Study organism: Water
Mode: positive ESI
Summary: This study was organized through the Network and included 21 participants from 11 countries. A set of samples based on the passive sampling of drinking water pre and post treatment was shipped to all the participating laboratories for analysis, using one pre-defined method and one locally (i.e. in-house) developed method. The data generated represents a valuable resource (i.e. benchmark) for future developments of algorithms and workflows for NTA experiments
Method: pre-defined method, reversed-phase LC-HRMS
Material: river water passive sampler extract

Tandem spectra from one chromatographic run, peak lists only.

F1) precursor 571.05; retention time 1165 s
89.058:65
133.085:100
164.917:17
177.114:48
371.231:44
415.254:37
416.256:17
531.228:17
531.247:19
547.355:25
556.450:22
557.444:15
559.295:23
561.405:94
562.393:34

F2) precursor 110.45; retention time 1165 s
50.013:4
50.015:3
51.022:20
53.037:10
55.017:3
55.053:100
56.055:3
56.057:4
57.031:3
57.033:3
57.069:10
58.064:29
59.071:9
59.074:6
62.927:15
64.924:3
65.037:26
67.053:78
68.056:3
69.068:7
77.037:29
79.053:36
80.056:3
80.059:4
80.972:7
81.068:20
83.084:13
86.058:3
91.052:33
93.042:4
93.044:5
97.100:7
100.112:3
105.067:4
107.082:3
107.085:4

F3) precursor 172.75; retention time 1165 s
53.037:2
55.053:63
56.056:3
57.032:4
57.068:4
59.047:3
59.049:3
65.037:4
67.053:100
68.053:2
68.056:3
69.068:5
71.048:2
77.038:8
79.052:15
81.068:14
83.084:9
91.052:11
93.069:9
95.084:5
97.098:4
105.070:3
107.084:7
109.099:33
110.102:2
111.079:3
125.092:4
125.095:5
135.078:3
155.105:3

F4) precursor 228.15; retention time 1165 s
55.053:79
57.068:100
57.070:62
58.063:29
67.053:40
69.068:39
77.036:43
77.038:58
79.052:53
79.055:43
81.069:47
83.047:33
83.049:30
83.085:34
91.052:71
93.063:30
93.067:74
93.070:58
95.085:48
105.067:67
107.048:36
107.052:30
107.081:47
111.044:41
119.083:33
120.054:32
121.096:32
121.100:37
133.100:40
145.102:42
155.070:53
165.050:34
165.054:31
215.121:34
215.126:34
224.129:40

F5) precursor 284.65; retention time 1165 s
55.052:41
55.055:33
57.069:97
60.079:30
67.053:53
69.067:37
69.070:31
81.066:31
81.068:80
83.084:35
89.057:56
91.054:36
95.083:35
95.087:35
105.067:41
107.082:33
107.087:40
109.097:45
109.099:39
109.102:37
121.100:34
135.115:39
149.023:46
149.028:31
164.917:58
164.922:43
179.139:41
179.147:31
201.038:32
201.044:91
201.048:100
201.054:34
279.083:32
279.087:54
279.094:56
282.220:32

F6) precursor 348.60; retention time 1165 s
57.068:8
89.058:29
91.052:7
98.982:8
98.985:8
123.118:7
133.083:11
133.087:11
133.090:7
153.065:10
153.068:17
164.915:14
164.926:7
192.097:8
192.101:7
203.045:8
210.102:15
210.109:38
215.023:11
215.027:8
233.028:6
233.034:13
251.040:7
251.045:10
324.324:14
324.329:15
326.966:9
327.062:21
327.080:100
327.088:40
328.074:13
328.079:18
332.326:6
340.356:8
343.221:10
343.234:8

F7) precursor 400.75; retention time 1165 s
57.067:19
80.947:28
89.054:60
89.057:100
109.097:23
109.101:17
133.082:61
145.095:16
164.917:67
164.922:36
177.114:28
180.891:15
184.885:20
184.889:19
186.906:19
194.051:17
194.057:15
194.061:15
270.138:16
283.261:82
283.266:50
283.277:20
284.264:22
297.275:17
311.293:30
327.080:20
327.085:17
343.081:20
372.344:15
375.272:17
381.290:16
391.236:29
391.244:31
391.253:20
393.199:15
399.175:18

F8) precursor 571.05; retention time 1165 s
89.058:75
133.085:100
164.917:19
177.110:33
178.115:14
371.226:61
372.233:14
415.248:28
515.259:15
531.241:19
547.368:31
548.370:15
556.437:38
557.444:12
561.402:83
562.397:25

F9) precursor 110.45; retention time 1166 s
50.013:4
50.015:4
51.022:25
53.037:16
55.018:4
55.045:15
55.047:23
55.053:100
56.056:4
57.032:4
57.065:4
57.068:11
58.064:36
59.072:7
62.927:16
64.925:4
64.927:3
65.037:32
66.034:3
67.053:81
69.069:9
77.037:30
79.052:40
80.058:4
80.972:6
81.068:20
83.080:6
83.084:12
86.057:4
86.059:4
91.053:35
93.042:5
97.097:7
97.100:7
107.083:6
107.087:4

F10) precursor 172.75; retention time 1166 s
53.037:3
55.053:58
56.056:3
57.032:6
57.068:5
59.048:3
62.927:2
62.930:2
65.036:5
65.038:4
67.053:100
68.057:4
69.069:6
70.062:2
77.037:9
79.053:16
81.068:15
83.083:7
83.085:7
91.053:14
93.069:10
95.083:6
97.100:4
105.069:3
107.084:7
109.100:34
110.103:3
111.078:3
111.081:3
117.067:2
119.082:3
119.085:2
125.095:5
135.075:2
135.080:3
155.104:3

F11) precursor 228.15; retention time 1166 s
55.052:90
57.069:74
58.063:50
67.052:62
69.068:40
69.073:36
77.034:73
77.038:94
79.051:48
79.053:49
81.067:53
91.054:55
93.066:92
93.069:100
95.083:76
95.085:50
105.069:56
107.046:51
107.083:51
109.098:44
115.054:35
119.084:59
120.052:40
120.055:38
121.063:36
121.097:49
131.086:40
133.100:34
155.067:42
159.117:36
161.128:35
208.089:35
208.095:48
210.109:45
215.120:35
215.126:49

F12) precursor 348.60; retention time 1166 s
77.038:4
89.057:10
89.060:12
91.050:6
98.982:6
109.100:5
123.114:6
133.080:5
133.085:8
152.059:6
153.068:10
153.075:6
164.921:7
192.097:5
203.049:5
210.107:17
210.111:20
215.025:10
215.029:6
228.089:5
233.035:8
251.045:5
251.054:7
324.319:6
324.324:11
324.334:5
325.220:5
326.964:5
327.078:100
327.086:58
327.096:16
328.076:16
328.084:23
332.334:6
340.356:6
340.361:4

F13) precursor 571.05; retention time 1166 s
89.058:58
133.085:81
164.919:26
177.112:55
306.849:16
327.200:16
371.232:56
372.228:19
415.254:33
515.256:18
517.355:17
531.238:23
547.365:48
548.364:18
556.444:30
561.402:100
562.400:44

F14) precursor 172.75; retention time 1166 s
53.038:3
55.048:14
55.053:58
56.056:2
57.032:4
57.068:4
59.047:3
59.049:3
65.037:4
67.053:100
68.056:3
69.068:5
77.038:7
79.053:16
81.068:16
83.084:8
91.053:10
93.069:6
95.084:5
97.100:4
107.084:5
109.100:23
111.081:2
125.094:3

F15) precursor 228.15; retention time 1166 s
55.052:100
57.068:95
58.064:36
67.051:36
67.053:68
69.068:40
71.083:37
77.036:69
77.038:58
79.052:64
79.055:47
81.067:48
81.069:58
83.048:33
91.051:64
93.067:63
95.083:54
105.067:52
107.046:35
107.083:46
109.100:39
117.069:35
119.082:62
119.085:49
120.055:40
121.062:39
121.097:37
131.081:43
133.098:32
145.099:42
147.118:33
155.067:37
155.070:32
157.100:35
190.997:32
215.126:39

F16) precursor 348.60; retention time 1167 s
89.058:19
91.051:4
91.054:5
98.981:7
98.983:7
107.084:3
133.085:10
152.056:5
152.059:6
152.063:4
153.065:9
153.070:7
164.919:7
164.922:4
192.097:6
203.051:4
210.105:13
210.109:14
210.117:5
215.019:5
215.027:10
215.031:5
229.104:4
233.035:9
251.038:5
251.049:7
324.319:5
324.327:8
324.334:5
327.080:100
328.082:17
329.082:4
329.087:4
340.356:5
340.364:4
343.219:4

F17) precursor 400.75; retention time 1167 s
89.058:100
105.070:21
109.097:19
133.075:16
133.085:81
133.092:30
134.088:15
135.116:28
164.913:25
164.919:52
164.922:49
164.928:19
177.108:18
177.114:16
180.891:16
180.897:15
184.883:19
186.914:20
194.053:16
283.252:30
283.259:57
283.266:66
284.261:15
284.266:23
311.289:15
311.296:18
327.073:25
383.294:15
391.236:33
391.245:28
391.253:19
392.236:19
392.248:16
399.167:16
399.179:15
399.184:23

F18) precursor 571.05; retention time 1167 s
89.058:87
133.085:100
164.921:16
177.110:45
327.197:13
371.232:53
372.219:15
415.251:31
513.353:14
517.358:17
531.247:19
533.346:13
547.371:44
548.374:16
556.444:20
557.438:13
559.272:13
561.396:87
562.400:24

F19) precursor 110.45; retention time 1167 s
50.013:4
51.022:18
53.037:11
55.016:5
55.048:14
55.053:100
56.057:4
57.031:3
57.069:9
58.064:46
59.072:12
62.927:17
64.926:5
65.037:29
67.053:73
68.055:3
68.058:3
69.042:3
69.069:7
77.037:36
79.052:34
80.056:3
80.972:9
81.067:15
83.083:11
83.085:11
91.052:40
93.043:6
97.097:4
97.100:4
100.112:3
103.953:4
103.958:3
105.066:3
105.068:4
107.084:5

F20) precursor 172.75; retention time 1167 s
53.038:3
55.017:2
55.029:2
55.053:55
56.055:2
56.057:2
57.033:4
57.067:5
59.047:4
62.928:3
65.037:5
67.053:100
68.056:3
69.069:7
70.064:3
77.037:7
79.052:16
81.068:16
83.084:8
91.052:12
93.069:10
95.084:5
97.100:5
105.067:2
107.084:7
107.087:4
109.099:32
111.078:3
117.065:2
119.082:3
119.085:2
125.092:4
135.040:2
135.076:3
135.080:3
155.105:2

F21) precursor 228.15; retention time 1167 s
55.052:99
57.069:100
57.071:93
67.053:48
69.067:42
69.070:49
77.037:88
79.053:76
81.069:60
83.047:47
91.052:64
91.055:42
93.069:87
95.083:49
105.067:70
105.071:59
107.048:78
107.082:52
107.085:59
109.098:49
111.042:50
117.068:44
119.080:46
119.083:61
120.052:45
120.055:44
121.062:48
123.078:42
131.084:59
133.098:43
165.058:46
208.089:47
215.124:61
215.128:44
219.174:46
224.127:52

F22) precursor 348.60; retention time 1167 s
57.068:3
77.036:3
89.058:8
91.050:4
91.052:4
133.085:5
133.090:6
152.059:8
153.067:8
153.075:4
164.917:4
164.922:3
164.926:3
192.101:4
210.105:10
210.109:11
210.117:6
215.019:5
215.027:10
229.099:3
233.028:4
233.032:6
233.036:7
233.043:4
251.047:8
304.255:3
324.326:5
324.331:3
327.075:100
328.079:19
328.084:20
328.089:12
328.094:6
328.099:4
329.084:4
340.351:3

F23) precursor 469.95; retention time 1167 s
149.021:19
164.919:100
180.891:25
186.910:20
306.851:22
439.316:18
441.809:19
443.208:33
444.205:19
448.274:40
455.306:21
457.316:20
457.328:21
459.176:46
465.287:18

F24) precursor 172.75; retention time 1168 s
53.037:3
55.017:2
55.047:10
55.053:58
56.055:2
56.057:2
57.032:5
57.068:5
59.047:3
62.928:3
64.925:2
65.037:4
67.053:100
68.055:3
68.058:3
69.068:7
70.064:2
77.037:8
79.052:17
81.068:15
83.084:7
91.052:14
93.069:7
95.084:6
97.098:4
105.066:3
105.068:4
107.084:7
109.099:24
111.078:3
111.081:3
117.067:2
119.082:2
125.095:4
125.098:2
135.080:3

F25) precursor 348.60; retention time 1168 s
89.057:8
91.052:6
98.979:5
98.986:3
133.080:3
152.061:8
153.068:7
164.921:4
210.105:11
215.025:9
228.096:4
229.095:3
233.036:6
251.045:5
304.255:3
324.321:4
324.331:3
327.055:3
327.080:100
327.106:3
328.081:16
340.356:3

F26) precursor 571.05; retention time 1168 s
89.057:61
133.087:100
164.921:18
177.114:48
327.197:29
371.226:70
415.251:43
517.368:38
518.371:18
531.237:20
533.339:18
545.399:26
547.358:86
547.381:27
548.367:20
556.440:47
559.285:21
561.395:89
562.393:32

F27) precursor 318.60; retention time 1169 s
55.052:28
57.068:29
67.051:33
81.068:36
89.057:91
89.060:93
98.982:42
98.985:30
109.097:47
109.100:51
133.080:31
133.083:32
135.040:30
135.042:30
152.056:41
152.061:50
153.065:44
153.068:85
155.105:32
161.091:52
161.099:59
168.054:30
186.906:40
186.910:30
215.025:86
233.030:33
251.045:51
251.049:36
294.241:33
312.315:50
312.325:100
312.330:77
312.350:35
312.357:43
312.367:42
313.325:28

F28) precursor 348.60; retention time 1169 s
89.057:9
91.051:4
91.054:3
133.079:4
133.083:4
133.087:4
152.057:3
152.063:4
153.065:7
153.068:6
153.073:4
164.919:4
192.095:3
210.109:11
210.113:10
215.025:11
228.093:3
229.097:3
229.102:3
233.028:4
233.034:4
233.041:4
251.038:4
251.047:5
251.051:4
304.258:4
324.321:4
324.331:3
327.078:100
328.079:18
328.084:17
328.097:4
329.081:3
329.092:3
340.353:3
340.361:3

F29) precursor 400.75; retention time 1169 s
57.068:21
80.946:17
81.067:17
89.058:67
109.097:17
133.085:31
159.112:16
164.917:49
164.922:53
164.926:34
164.931:19
177.112:17
180.895:20
180.898:16
184.885:19
283.261:100
283.273:41
284.261:20
284.271:20
311.294:17
311.298:18
327.070:19
327.075:21
327.080:17
383.288:18
383.307:16
383.316:17
391.236:44
391.244:48
391.253:35
392.256:19
395.359:16
399.167:20
399.173:20
399.178:25
399.187:18

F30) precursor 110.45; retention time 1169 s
50.015:7
51.021:29
53.037:16
55.015:6
55.017:7
55.053:99
56.058:5
57.031:5
57.069:13
58.064:100
59.073:24
62.927:42
62.961:5
64.925:13
65.037:43
66.032:7
66.034:5
67.053:72
68.056:5
69.042:6
69.046:5
69.069:14
77.037:51
79.053:39
80.971:15
81.068:21
83.084:13
86.096:5
91.052:42
92.059:6
93.043:16
93.047:7
97.100:8
103.953:6
105.067:5
107.084:5

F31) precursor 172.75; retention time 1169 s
55.017:4
55.046:8
55.048:10
55.053:64
56.056:3
57.031:5
57.066:5
57.068:7
59.047:5
62.927:6
64.925:3
65.036:8
65.039:5
67.053:100
68.055:4
69.068:8
70.063:5
77.038:11
79.052:21
81.068:16
83.084:10
91.052:18
93.069:13
95.083:7
95.087:5
97.100:4
105.067:5
107.084:10
109.100:28
111.078:3
115.053:3
119.082:4
119.085:5
125.094:4
135.044:4
135.076:3

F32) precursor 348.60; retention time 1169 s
89.058:7
89.061:6
91.051:3
91.055:3
98.982:4
98.985:4
133.082:5
133.087:4
152.061:5
153.063:5
153.070:7
164.917:3
164.921:3
203.049:3
210.107:10
210.111:8
215.023:8
215.029:6
233.032:5
233.039:6
251.040:5
251.049:6
304.248:3
304.253:5
304.258:5
304.262:6
324.326:4
327.075:100
328.074:14
328.081:15
328.092:8
329.086:2
331.206:3
332.326:3
340.358:2
343.224:2

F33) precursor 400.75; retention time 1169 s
57.067:18
89.057:84
109.100:26
133.085:62
164.922:70
180.893:31
186.916:23
283.261:100
297.273:18
311.294:25
327.083:26
372.349:17
373.208:18
391.247:56
391.258:25
392.247:18
399.181:43

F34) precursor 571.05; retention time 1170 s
89.060:61
133.083:100
164.921:18
177.112:45
221.138:12
327.202:45
371.229:55
372.233:14
415.254:15
517.371:29
518.374:12
531.247:14
533.346:22
545.409:11
547.351:28
547.368:25
548.360:16
556.440:41
556.460:18
557.434:12
559.285:11
561.399:64
562.410:20

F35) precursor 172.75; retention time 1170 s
55.018:3
55.053:63
57.030:3
57.032:6
57.069:7
57.071:4
59.047:3
62.925:3
62.927:5
65.037:6
67.053:100
68.057:4
69.067:7
69.069:7
70.063:4
70.066:3
77.037:9
79.052:20
81.069:19
83.084:7
91.052:14
93.069:10
95.084:9
97.097:4
97.100:4
105.067:4
105.070:3
107.045:3
107.048:5
107.082:7
107.085:7
109.099:28
119.082:3
125.094:5
135.040:3
135.044:4

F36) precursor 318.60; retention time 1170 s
67.053:21
77.038:23
81.066:21
89.054:82
89.057:87
89.061:46
98.983:57
109.095:21
109.099:22
123.115:23
133.080:23
133.083:37
133.088:30
135.042:38
135.045:18
152.063:29
153.063:35
153.066:46
153.073:19
155.104:20
159.115:20
161.092:40
161.098:23
215.018:22
215.027:39
215.031:27
233.034:32
251.040:27
251.049:24
312.325:100
312.330:68
312.335:33
312.339:21
312.349:18
312.362:44
313.362:23

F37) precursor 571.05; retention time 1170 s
89.058:100
133.083:98
164.917:12
177.110:29
221.138:10
327.199:42
328.208:8
371.223:53
372.222:8
415.251:10
512.414:10
517.371:27
518.367:9
518.380:9
531.237:13
531.257:9
531.273:8
533.349:19
547.354:17
556.443:29
557.444:14
561.402:51
562.403:9

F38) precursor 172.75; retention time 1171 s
53.037:3
55.017:4
55.053:59
56.052:3
57.031:4
57.068:7
59.047:4
62.926:5
65.037:7
67.053:100
68.054:4
69.069:9
70.062:4
70.064:4
71.047:3
77.037:11
79.053:17
81.069:22
83.083:9
83.085:7
91.052:18
93.069:11
95.083:8
97.097:3
97.101:3
105.067:5
105.070:4
107.048:5
107.082:8
109.099:24
110.103:3
111.079:3
125.094:4
125.097:3
135.042:4
135.076:3

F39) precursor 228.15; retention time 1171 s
55.053:98
57.066:71
57.069:100
58.063:34
67.053:48
69.068:47
69.070:35
77.037:67
79.052:57
79.055:54
81.068:57
83.049:48
88.075:34
91.052:49
93.069:80
95.083:47
95.085:40
105.066:43
105.068:49
107.048:60
107.082:48
109.098:36
111.042:45
119.083:57
120.054:39
121.062:36
121.097:46
121.100:31
133.098:46
145.102:32
155.063:35
155.070:42
173.076:34
215.121:38
215.126:33
226.092:32

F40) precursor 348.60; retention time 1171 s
89.057:7
89.060:8
91.052:5
98.980:3
133.080:4
133.085:4
152.059:3
153.066:7
153.070:13
164.917:4
164.926:4
192.101:4
210.102:9
210.106:16
215.021:7
215.025:8
228.091:3
229.095:4
233.030:5
233.036:6
233.041:3
251.038:4
251.047:7
304.255:7
304.262:10
304.270:5
324.324:5
324.334:4
326.971:3
327.078:100
328.074:15
328.081:16
328.086:13
329.081:4
340.356:4
340.361:3
